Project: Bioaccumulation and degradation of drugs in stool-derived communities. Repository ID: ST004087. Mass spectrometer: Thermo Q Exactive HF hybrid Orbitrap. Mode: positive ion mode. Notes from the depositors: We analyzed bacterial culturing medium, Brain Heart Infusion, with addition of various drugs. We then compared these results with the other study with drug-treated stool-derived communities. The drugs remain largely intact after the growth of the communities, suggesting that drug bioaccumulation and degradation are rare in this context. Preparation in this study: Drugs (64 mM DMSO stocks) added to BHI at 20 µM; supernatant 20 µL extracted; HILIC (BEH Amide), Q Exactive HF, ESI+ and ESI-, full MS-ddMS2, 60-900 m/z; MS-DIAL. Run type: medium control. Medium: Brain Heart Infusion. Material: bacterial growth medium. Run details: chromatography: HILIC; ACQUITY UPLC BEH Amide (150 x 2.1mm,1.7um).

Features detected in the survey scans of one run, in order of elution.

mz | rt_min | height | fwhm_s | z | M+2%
326.1810 | 0.53 | 1.4e6 | 2 | - | -
182.0813 | 0.53 | 1.4e6 | 2 | - | -
153.0911 | 0.53 | 1.4e6 | 2 | - | -
209.1173 | 0.53 | 1.3e6 | 2 | - | -
224.1281 | 0.53 | 1.3e6 | 3 | - | -
198.1126 | 0.53 | 1.3e6 | 3 | - | -
238.1075 | 0.53 | 1.3e6 | 3 | - | -
180.1019 | 0.53 | 1.3e6 | 2 | - | -
250.1074 | 0.53 | 1.2e6 | 2 | - | -
171.1016 | 0.53 | 1.1e6 | 2 | - | -
326.9735 | 0.53 | 1.1e6 | 2 | - | -
264.1232 | 0.53 | 1.1e6 | 3 | - | -
282.1546 | 0.53 | 1.1e6 | 2 | - | -
252.1232 | 0.53 | 1.0e6 | 5 | - | -
211.1078 | 0.53 | 1.0e6 | 2 | - | -
240.1232 | 0.53 | 9.9e5 | 3 | - | -
204.0326 | 0.53 | 9.7e5 | 2 | - | -
229.1071 | 0.53 | 9.3e5 | 3 | - | -
270.0425 | 0.53 | 9.2e5 | 1 | - | -
262.1073 | 0.53 | 9.1e5 | 2 | - | -
233.1206 | 0.53 | 9.0e5 | 2 | - | -
237.1234 | 0.53 | 8.6e5 | 3 | - | -
121.1014 | 0.53 | 8.4e5 | 2 | - | -
213.1123 | 0.53 | 8.2e5 | 3 | - | -
320.1495 | 0.53 | 8.2e5 | 2 | - | -
248.0917 | 0.53 | 8.2e5 | 3 | - | -
279.1440 | 0.53 | 8.1e5 | 2 | - | -
276.1232 | 0.53 | 8.1e5 | 2 | - | -
208.1083 | 0.53 | 8.1e5 | 1 | - | -
267.1227 | 0.53 | 8.0e5 | 3 | - | -
234.1124 | 0.53 | 7.9e5 | 4 | - | -
294.1337 | 0.53 | 7.8e5 | 2 | - | -
237.1485 | 0.53 | 7.8e5 | 2 | - | -
266.1389 | 0.53 | 7.4e5 | 4 | - | -
298.0736 | 0.53 | 7.3e5 | 2 | - | -
384.2230 | 0.53 | 7.1e5 | 2 | - | -
241.1072 | 0.53 | 7.1e5 | 2 | - | -
280.1181 | 0.53 | 7.0e5 | 2 | - | -
278.1389 | 0.53 | 6.6e5 | 3 | - | -
304.1182 | 0.53 | 6.6e5 | 4 | - | -
173.0810 | 0.53 | 6.5e5 | 4 | - | -
282.0426 | 0.53 | 6.4e5 | 2 | - | -
292.1180 | 0.53 | 6.4e5 | 3 | - | -
306.1337 | 0.53 | 6.4e5 | 2 | - | -
156.1384 | 0.53 | 6.1e5 | 2 | - | -
283.1179 | 0.53 | 5.8e5 | 2 | - | -
287.1488 | 0.53 | 5.8e5 | 2 | - | -
290.1387 | 0.53 | 5.7e5 | 3 | - | -
253.1071 | 0.53 | 5.6e5 | 4 | - | -
282.1338 | 0.53 | 5.6e5 | 3 | - | -
107.0858 | 0.53 | 5.5e5 | 3 | - | -
193.0973 | 0.53 | 5.4e5 | 2 | - | -
152.1070 | 0.53 | 5.4e5 | 4 | - | -
248.1281 | 0.53 | 5.4e5 | 3 | - | -
109.1014 | 0.53 | 5.3e5 | 2 | - | -
268.1180 | 0.53 | 5.2e5 | 4 | - | -
255.1229 | 0.53 | 5.2e5 | 4 | - | -
265.1072 | 0.53 | 5.2e5 | 2 | - | -
268.1546 | 0.53 | 5.2e5 | 3 | - | -
182.1176 | 0.53 | 5.0e5 | 5 | - | -
304.1752 | 0.53 | 4.9e5 | 2 | - | -
207.1128 | 0.53 | 4.7e5 | 3 | - | -
246.1337 | 0.53 | 4.7e5 | 2 | - | -
203.0914 | 0.53 | 4.7e5 | 2 | - | -
296.1496 | 0.53 | 4.6e5 | 4 | - | -
246.1126 | 0.53 | 4.6e5 | 2 | - | -
257.1748 | 0.53 | 4.6e5 | 2 | - | -
277.1185 | 0.53 | 4.6e5 | 2 | - | -
240.0868 | 0.53 | 4.5e5 | 3 | - | -
284.1493 | 0.53 | 4.5e5 | 4 | - | -
308.1494 | 0.53 | 4.5e5 | 2 | - | -
276.1439 | 0.53 | 4.4e5 | 2 | - | -
97.0651 | 0.53 | 4.3e5 | 6 | - | -
274.1076 | 0.53 | 4.2e5 | 2 | - | -
278.1025 | 0.53 | 4.2e5 | 2 | - | -
131.0705 | 0.53 | 4.0e5 | 5 | - | -
249.1235 | 0.53 | 4.0e5 | 5 | - | -
292.1544 | 0.53 | 3.8e5 | 6 | - | -
93.0703 | 0.53 | 3.8e5 | 2 | - | -
266.1026 | 0.53 | 3.6e5 | 3 | - | -
288.1231 | 0.53 | 3.6e5 | 4 | - | -
218.0811 | 0.53 | 3.6e5 | 4 | - | -
219.1380 | 0.53 | 3.6e5 | 4 | - | -
332.1493 | 0.53 | 3.4e5 | 3 | - | -
95.0495 | 0.53 | 3.1e5 | 4 | - | -
94.0655 | 0.53 | 2.7e5 | 12 | - | -
314.1810 | 0.54 | 1.8e6 | 2 | - | -
236.0918 | 0.54 | 1.7e6 | 3 | - | -
253.1282 | 0.54 | 1.6e6 | 2 | - | -
214.1074 | 0.54 | 1.6e6 | 2 | - | -
142.1227 | 0.54 | 1.4e6 | 2 | - | -
312.2018 | 0.54 | 1.3e6 | 2 | - | -
168.1020 | 0.54 | 1.2e6 | 4 | - | -
199.0966 | 0.54 | 1.2e6 | 4 | - | -
209.1016 | 0.54 | 1.1e6 | 2 | - | -
166.0864 | 0.54 | 1.1e6 | 3 | - | -
222.0761 | 0.54 | 9.6e5 | 3 | - | -
155.1180 | 0.54 | 9.5e5 | 1 | - | -
267.1802 | 0.54 | 9.5e5 | 2 | - | -
228.1231 | 0.54 | 9.2e5 | 4 | - | -
225.1235 | 0.54 | 9.1e5 | 3 | - | -
370.2073 | 0.54 | 9.0e5 | 2 | - | -
220.0967 | 0.54 | 8.2e5 | 4 | - | -
242.1388 | 0.54 | 7.5e5 | 2 | - | -
234.1336 | 0.54 | 7.4e5 | 5 | - | -
356.9837 | 0.54 | 7.4e5 | 2 | - | -
244.1545 | 0.54 | 6.8e5 | 2 | - | -
87.0445 | 0.54 | 6.6e5 | 3 | - | -
183.1128 | 0.54 | 6.0e5 | 5 | - | -
238.1438 | 0.54 | 6.0e5 | 4 | - | -
190.0863 | 0.54 | 5.7e5 | 2 | - | -
244.1182 | 0.54 | 5.3e5 | 6 | - | -
125.0962 | 0.54 | 4.6e5 | 5 | - | -
280.1546 | 0.54 | 4.6e5 | 4 | - | -
250.1439 | 0.54 | 3.7e5 | 5 | - | -
225.1333 | 0.55 | 2.5e6 | 2 | - | -
286.1861 | 0.55 | 2.0e6 | 2 | - | -
242.1598 | 0.55 | 1.7e6 | 2 | - | -
107.0705 | 0.55 | 1.6e6 | 8 | - | -
138.0914 | 0.55 | 1.1e6 | 8 | - | -
116.0708 | 0.55 | 1.0e6 | 2 | - | -
97.0400 | 0.55 | 9.5e5 | 1 | - | -
163.0966 | 0.55 | 9.1e5 | 2 | - | -
319.0376 | 0.55 | 8.4e5 | 2 | - | -
98.0604 | 0.55 | 5.9e5 | 5 | - | -
202.1074 | 0.55 | 5.6e5 | 5 | - | -
269.1596 | 0.55 | 3.6e5 | 2 | - | -
126.0551 | 0.55 | 1.8e6 | 2 | - | -
112.0759 | 0.55 | 1.5e6 | 2 | - | -
86.0605 | 0.55 | 1.1e6 | 2 | - | -
359.9464 | 0.55 | 6.4e5 | 3 | - | -
109.5218 | 0.55 | 4.9e5 | 15 | - | -
327.9184 | 0.55 | 4.5e5 | 3 | - | -
255.0427 | 0.55 | 4.2e5 | 3 | - | -
307.8996 | 0.55 | 3.4e5 | 3 | - | -
291.8848 | 0.55 | 2.6e5 | 3 | - | -
192.1054 | 0.56 | 2.3e6 | 1 | - | -
241.0269 | 0.56 | 1.5e6 | 1 | - | -
141.1022 | 0.56 | 1.5e6 | 2 | - | -
326.9200 | 0.56 | 1.0e6 | 3 | - | -
238.1185 | 0.56 | 9.5e5 | 2 | - | -
128.1071 | 0.56 | 9.4e5 | 3 | - | -
183.9850 | 0.56 | 8.5e5 | 2 | - | -
101.0731 | 0.56 | 7.8e5 | 1 | - | -
235.1077 | 0.56 | 6.6e5 | 4 | - | -
285.8934 | 0.56 | 6.2e5 | 3 | - | -
332.9110 | 0.56 | 5.8e5 | 2 | - | -
214.0162 | 0.56 | 5.7e5 | 3 | - | -
359.8188 | 0.56 | 5.7e5 | 2 | - | -
128.9509 | 0.56 | 3.8e5 | 14 | - | -
180.0219 | 0.56 | 3.4e5 | 6 | - | -
407.8238 | 0.56 | 3.1e5 | 2 | - | -
120.0558 | 0.56 | 2.7e5 | 4 | - | -
122.0966 | 0.56 | 2.2e6 | 18 | - | -
305.8994 | 0.56 | 1.7e6 | 4 | - | -
187.1442 | 0.56 | 1.2e6 | 2 | - | -
289.8892 | 0.56 | 5.2e5 | 4 | - | -
142.9591 | 0.56 | 4.3e5 | 5 | - | -
292.2119 | 0.56 | 4.2e5 | 3 | - | -
141.0006 | 0.56 | 3.2e5 | 23 | - | -
341.9237 | 0.56 | 3.2e5 | 6 | - | -
182.9395 | 0.56 | 3.1e5 | 7 | - | -
130.9665 | 0.56 | 2.5e5 | 3 | - | -
236.0242 | 0.57 | 1.1e6 | 2 | - | -
195.8886 | 0.57 | 6.1e5 | 1 | - | -
194.3613 | 0.57 | 5.5e5 | 2 | - | -
238.0225 | 0.57 | 4.4e5 | 2 | - | -
242.2841 | 0.57 | 4.4e5 | 2 | - | -
268.2118 | 0.57 | 4.2e5 | 2 | - | -
157.9739 | 0.57 | 3.6e5 | 5 | - | -
292.0483 | 0.57 | 3.5e5 | 3 | - | -
98.0716 | 0.57 | 3.1e5 | 9 | - | -
111.9686 | 0.57 | 2.7e5 | 7 | - | -
161.9696 | 0.57 | 2.7e5 | 8 | - | -
125.9724 | 0.57 | 2.6e5 | 13 | - | -
303.9041 | 0.57 | 2.6e5 | 2 | - | -
251.0466 | 0.57 | 2.5e5 | 6 | - | -
143.0703 | 0.58 | 2.1e6 | 3 | - | -
111.0555 | 0.58 | 2.0e6 | 3 | - | -
284.2067 | 0.58 | 1.1e6 | 1 | - | -
64.0431 | 0.58 | 9.9e5 | 2 | - | -
332.3313 | 0.58 | 7.9e5 | 1 | - | -
201.9909 | 0.58 | 7.3e5 | 7 | - | -
64.0442 | 0.58 | 6.8e5 | 2 | - | -
331.0376 | 0.58 | 6.1e5 | 5 | - | -
121.9663 | 0.58 | 6.0e5 | 3 | - | -
410.9944 | 0.58 | 5.1e5 | 5 | - | -
172.9564 | 0.58 | 4.1e5 | 7 | - | -
210.1489 | 0.58 | 3.8e5 | 2 | - | -
183.9815 | 0.58 | 3.8e5 | 4 | - | -
89.0713 | 0.58 | 1.4e6 | 2 | - | -
304.2997 | 0.58 | 1.3e6 | 2 | - | -
169.0720 | 0.58 | 1.2e6 | 6 | - | -
122.0714 | 0.58 | 4.8e5 | 2 | - | -
565.5666 | 0.58 | 3.6e5 | 14 | - | -
149.0710 | 0.58 | 3.5e5 | 9 | - | -
75.0496 | 0.58 | 3.3e5 | 2 | - | -
131.9743 | 0.58 | 3.2e5 | 4 | - | -
160.9644 | 0.58 | 2.2e5 | 5 | - | -
241.1183 | 0.59 | 1.1e6 | 2 | - | -
